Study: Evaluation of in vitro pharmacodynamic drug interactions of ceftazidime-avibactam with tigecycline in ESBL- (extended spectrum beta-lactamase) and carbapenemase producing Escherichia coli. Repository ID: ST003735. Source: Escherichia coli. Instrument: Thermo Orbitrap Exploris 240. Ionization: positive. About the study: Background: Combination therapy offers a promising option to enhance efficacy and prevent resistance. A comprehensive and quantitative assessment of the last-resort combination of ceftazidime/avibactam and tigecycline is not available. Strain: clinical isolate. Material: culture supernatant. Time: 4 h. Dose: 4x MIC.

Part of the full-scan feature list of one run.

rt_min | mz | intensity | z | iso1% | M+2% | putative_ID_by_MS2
0.03 | 116.0704 | 1.9e7 | - | - | - |
0.07 | 122.0810 | 1.2e7 | - | - | - |
0.10 | 116.0705 | 1.9e7 | - | - | - |
0.12 | 122.0810 | 1.2e7 | - | - | - |
0.17 | 122.0811 | 1.1e7 | - | - | - |
0.17 | 86.0963 | 3.3e6 | - | - | - | C5H12N+
0.18 | 118.0861 | 2.6e6 | - | - | - |
0.20 | 72.0806 | 2.1e6 | - | - | - |
0.21 | 116.0705 | 1.9e7 | - | - | - |
0.24 | 72.0806 | 2.0e6 | - | - | - |
0.24 | 120.0654 | 1.9e6 | - | - | - |
0.27 | 116.0704 | 1.9e7 | - | - | - |
0.27 | 132.1017 | 5.3e6 | - | - | - | C6H14NO2+
0.27 | 166.0861 | 4.1e6 | - | - | - | C9H12NO2+
0.29 | 132.0653 | 2.0e6 | - | - | - |
0.36 | 166.0860 | 4.3e6 | - | - | - | C9H12NO2+
0.36 | 90.0548 | 1.9e6 | - | - | - | C3H8NO2+
0.43 | 86.0962 | 3.2e6 | - | - | - | C5H12N+
0.43 | 72.0806 | 1.9e6 | - | - | - |
0.44 | 116.0704 | 1.9e7 | - | - | - |
0.44 | 122.0810 | 1.2e7 | - | - | - |
0.44 | 120.0653 | 2.0e6 | - | - | - |
0.47 | 86.0963 | 3.4e6 | - | - | - | C5H12N+
0.47 | 118.0861 | 2.5e6 | - | - | - |
0.52 | 132.1018 | 5.4e6 | - | - | - |
0.53 | 86.0963 | 3.3e6 | - | - | - | C5H12N+
0.55 | 116.0704 | 1.9e7 | - | - | - |
0.60 | 122.0810 | 1.2e7 | - | - | - |
0.60 | 72.0806 | 2.0e6 | - | - | - |
0.61 | 116.0705 | 1.8e7 | - | - | - |
0.61 | 90.0548 | 1.8e6 | - | - | - | C3H8NO2+
0.63 | 132.0653 | 1.9e6 | - | - | - |
0.66 | 166.0860 | 4.3e6 | - | - | - | C9H12NO2+
0.70 | 90.0548 | 1.8e6 | - | - | - |
0.73 | 150.0581 | 2.4e6 | - | - | - | Methionine, C5H11NO2S [M+H]+
0.77 | 132.0653 | 1.9e6 | - | - | - |
0.80 | 122.0810 | 1.1e7 | - | - | - |
0.80 | 132.1017 | 5.4e6 | - | - | - |
0.83 | 116.0704 | 1.9e7 | - | - | - |
0.83 | 90.0548 | 1.8e6 | - | - | - |
0.87 | 120.0654 | 1.9e6 | - | - | - |
0.89 | 211.1439 | 3.4e6 | 1 | 12 | - |
0.94 | 166.0860 | 4.1e6 | - | - | - | C9H12NO2+
0.94 | 197.1283 | 3.3e6 | 1 | 11 | - |
0.97 | 116.0704 | 1.9e7 | - | - | - |
0.97 | 86.0963 | 3.4e6 | - | - | - | C5H12N+
1.01 | 118.0861 | 2.8e6 | - | - | - |
1.03 | 132.1017 | 5.9e6 | - | - | - |
1.03 | 72.0806 | 2.0e6 | - | - | - |
1.04 | 122.0810 | 1.1e7 | - | - | - |
1.04 | 195.1125 | 7.4e6 | 1 | 10 | - | C10H15N2O2+
1.06 | 116.0704 | 1.8e7 | - | - | - |
1.07 | 86.0963 | 3.3e6 | - | - | - | C5H12N+
1.07 | 132.0653 | 2.0e6 | - | - | - |
1.07 | 90.0548 | 1.8e6 | - | - | - |
1.09 | 116.0704 | 1.9e7 | - | - | - |
1.09 | 122.0809 | 1.2e7 | - | - | - |
1.12 | 120.0653 | 2.0e6 | - | - | - |
1.12 | 130.0497 | 1.6e6 | - | - | - |
1.15 | 100.0755 | 6.0e6 | 1 | 5 | - |
1.20 | 86.0963 | 3.2e6 | - | - | - | C5H12N+
1.21 | 122.0810 | 1.1e7 | 1 | 0 | - |
1.27 | 132.0653 | 1.9e6 | - | - | - |
1.31 | 116.0704 | 1.9e7 | - | - | - |
1.31 | 86.0963 | 3.2e6 | - | - | - | C5H12N+
1.34 | 116.0705 | 1.9e7 | - | - | - |
1.34 | 120.0654 | 2.0e6 | - | - | - |
1.35 | 86.0963 | 3.1e6 | - | - | - | C5H12N+
1.38 | 122.0810 | 1.1e7 | - | - | - |
1.38 | 342.2020 | 2.8e6 | 1 | 16 | 2 | C16H28N3O5+
1.40 | 116.0704 | 1.9e7 | - | - | - |
1.40 | 118.0861 | 2.8e6 | - | - | - |
1.41 | 116.0705 | 1.9e7 | - | - | - |
1.41 | 122.0810 | 1.1e7 | - | - | - |
1.41 | 86.0963 | 3.1e6 | - | - | - | C5H12N+
1.41 | 150.0582 | 2.4e6 | - | - | - | Methionine, C5H11NO2S [M+H]+
1.43 | 150.0581 | 2.4e6 | - | - | - | Methionine, C5H11NO2S [M+H]+
1.44 | 132.0653 | 1.9e6 | - | - | - |
1.46 | 122.0810 | 1.1e7 | - | - | - |
1.46 | 90.0548 | 1.8e6 | - | - | - | C3H8NO2+
1.51 | 122.0810 | 1.1e7 | - | - | - |
1.51 | 166.0861 | 4.2e6 | - | - | - | C9H12NO2+
1.51 | 72.0806 | 1.9e6 | - | - | - |
1.52 | 86.0963 | 3.2e6 | - | - | - | C5H12N+
1.54 | 90.0548 | 1.7e6 | - | - | - | C3H8NO2+
1.55 | 116.0704 | 1.8e7 | - | - | - |
1.61 | 132.1017 | 5.4e6 | - | - | - |
1.61 | 245.0952 | 1.5e6 | 1 | 8 | - |
1.63 | 118.0861 | 2.5e6 | - | - | - |
1.63 | 90.0548 | 1.8e6 | - | - | - |
1.64 | 116.0705 | 1.8e7 | - | - | - |
1.64 | 122.0810 | 1.1e7 | - | - | - |
1.64 | 166.0860 | 4.1e6 | - | - | - | C9H12NO2+
1.64 | 72.0806 | 2.0e6 | - | - | - |
1.71 | 116.0704 | 1.9e7 | - | - | - |
1.71 | 122.0810 | 1.1e7 | - | - | - |
1.71 | 86.0963 | 3.3e6 | - | - | - | C5H12N+
1.71 | 70.0650 | 3.0e6 | - | - | - |
1.71 | 120.0653 | 2.0e6 | - | - | - |
1.71 | 132.0653 | 1.9e6 | - | - | - |
1.80 | 116.0704 | 1.8e7 | - | - | - |
1.80 | 122.0810 | 1.1e7 | - | - | - |
1.80 | 118.0861 | 2.5e6 | - | - | - |
1.85 | 90.0548 | 1.7e6 | - | - | - |
1.92 | 166.0860 | 4.1e6 | - | - | - | C9H12NO2+
1.92 | 86.0963 | 3.2e6 | - | - | - | C5H12N+
1.92 | 118.0861 | 2.4e6 | - | - | - |
1.92 | 132.0653 | 1.9e6 | - | - | - |
1.92 | 90.0548 | 1.7e6 | - | - | - |
1.97 | 116.0705 | 1.7e7 | - | - | - |
1.97 | 166.0860 | 4.0e6 | - | - | - | C9H12NO2+
2.00 | 122.0810 | 1.1e7 | - | - | - |
2.00 | 86.0963 | 3.1e6 | - | - | - | C5H12N+
2.03 | 344.2541 | 3.0e6 | 1 | 19 | 2 |
2.04 | 120.0653 | 1.9e6 | - | - | - |
2.06 | 116.0705 | 1.8e7 | - | - | - |
2.06 | 166.0861 | 4.2e6 | - | - | - | C9H12NO2+
2.08 | 90.0548 | 1.8e6 | - | - | - | C3H8NO2+
2.11 | 132.1018 | 5.3e6 | - | - | - |
2.11 | 86.0963 | 3.2e6 | - | - | - | C5H12N+
2.12 | 342.2383 | 5.4e6 | 1 | 17 | - |
2.14 | 116.0704 | 1.8e7 | - | - | - |
2.15 | 118.0860 | 2.5e6 | - | - | - |
2.15 | 72.0806 | 2.0e6 | - | - | - |
2.17 | 122.0810 | 1.1e7 | - | - | - |
2.17 | 70.0650 | 3.0e6 | - | - | - |
2.23 | 166.0860 | 4.1e6 | - | - | - | C9H12NO2+
2.23 | 72.0806 | 1.8e6 | - | - | - |
2.24 | 86.0963 | 2.9e6 | - | - | - | C5H12N+
2.29 | 118.0861 | 2.5e6 | - | - | - |
2.35 | 166.0861 | 4.1e6 | - | - | - | C9H12NO2+
2.35 | 132.0653 | 1.9e6 | - | - | - |
2.37 | 116.0705 | 1.8e7 | - | - | - |
2.37 | 122.0810 | 1.1e7 | - | - | - |
2.37 | 118.0861 | 2.4e6 | - | - | - |
2.37 | 150.0581 | 2.2e6 | - | - | - | Methionine, C5H11NO2S [M+H]+
2.37 | 72.0806 | 1.9e6 | - | - | - |
2.37 | 90.0548 | 1.8e6 | - | - | - | C3H8NO2+
2.38 | 120.0654 | 1.8e6 | - | - | - |
2.40 | 116.0705 | 1.8e7 | - | - | - |
2.40 | 245.1858 | 8.4e6 | 1 | 12 | 1 |
2.46 | 166.0861 | 4.1e6 | - | - | - | C9H12NO2+
2.46 | 120.0654 | 1.8e6 | - | - | - |
2.52 | 72.0806 | 1.9e6 | - | - | - |
2.52 | 90.0548 | 1.7e6 | - | - | - |
2.57 | 116.0704 | 1.8e7 | - | - | - |
2.58 | 245.1857 | 6.5e6 | 1 | 13 | 1 |
2.58 | 86.0963 | 3.3e6 | - | - | - | C5H12N+
2.60 | 122.0810 | 1.1e7 | - | - | - |
2.60 | 120.0653 | 1.9e6 | - | - | - |
2.61 | 166.0860 | 4.1e6 | - | - | - | C9H12NO2+
2.61 | 86.0963 | 2.9e6 | - | - | - | C5H12N+
2.64 | 328.2227 | 3.8e6 | 1 | 17 | 1 |
2.68 | 116.0704 | 1.7e7 | - | - | - |
2.69 | 118.0861 | 2.6e6 | - | - | - |
2.69 | 150.0581 | 2.3e6 | - | - | - | Methionine, C5H11NO2S [M+H]+
2.71 | 116.0704 | 1.8e7 | - | - | - |
2.74 | 251.1499 | 1.0e7 | 1 | 11 | - |
2.74 | 132.1017 | 5.5e6 | - | - | - | C6H14NO2+
2.74 | 120.0653 | 1.9e6 | - | - | - |
2.74 | 72.0806 | 1.8e6 | - | - | - |
2.75 | 116.0705 | 1.7e7 | - | - | - |
2.75 | 132.0653 | 2.0e6 | - | - | - |
2.75 | 279.1699 | 1.6e6 | 1 | 15 | - |
2.77 | 166.0860 | 4.0e6 | - | - | - | C9H12NO2+
2.77 | 86.0963 | 3.1e6 | - | - | - | C5H12N+
2.77 | 90.0548 | 1.8e6 | - | - | - | C3H8NO2+
2.78 | 116.0704 | 1.8e7 | - | - | - |
2.78 | 122.0809 | 1.1e7 | - | - | - |
2.81 | 86.0963 | 3.1e6 | - | - | - | C5H12N+
2.83 | 72.0806 | 1.8e6 | - | - | - |
2.92 | 116.0705 | 1.7e7 | - | - | - |
2.92 | 120.0654 | 1.9e6 | - | - | - |
2.95 | 122.0810 | 1.0e7 | - | - | - |
2.95 | 86.0963 | 2.8e6 | - | - | - | C5H12N+
2.98 | 251.1500 | 1.5e7 | 1 | 12 | 1 |
2.98 | 265.1544 | 1.9e6 | 1 | 13 | - | C14H21N2O3+
3.00 | 132.0653 | 1.9e6 | - | - | - |
3.03 | 72.0806 | 1.8e6 | - | - | - |
3.05 | 116.0705 | 1.7e7 | - | - | - |
3.12 | 122.0811 | 9.9e6 | - | - | - |
3.14 | 132.0654 | 1.9e6 | - | - | - |
3.15 | 150.0582 | 2.2e6 | - | - | - | Methionine, C5H11NO2S [M+H]+
3.15 | 72.0806 | 1.8e6 | - | - | - |
3.22 | 120.0654 | 1.9e6 | - | - | - |
3.23 | 72.0806 | 2.0e6 | - | - | - |
3.25 | 150.0581 | 2.3e6 | - | - | - | Methionine, C5H11NO2S [M+H]+
3.26 | 116.0705 | 1.7e7 | - | - | - |
3.28 | 114.0661 | 2.1e6 | 1 | 4 | - |
3.32 | 116.0704 | 1.7e7 | - | - | - |
3.32 | 122.0810 | 9.9e6 | - | - | - |
3.32 | 118.0861 | 2.4e6 | - | - | - |
3.40 | 120.0654 | 1.8e6 | - | - | - |
3.42 | 231.1701 | 6.3e6 | - | - | - |
3.48 | 269.1065 | 1.8e6 | 1 | 11 | 4 | C11H17N4O2S+
3.48 | 90.0549 | 1.6e6 | - | - | - | C3H8NO2+
3.49 | 316.2227 | 1.9e6 | 1 | 16 | 1 |
3.52 | 116.0704 | 1.7e7 | - | - | - |
3.52 | 122.0810 | 1.0e7 | - | - | - |
3.52 | 132.1017 | 5.1e6 | - | - | - |
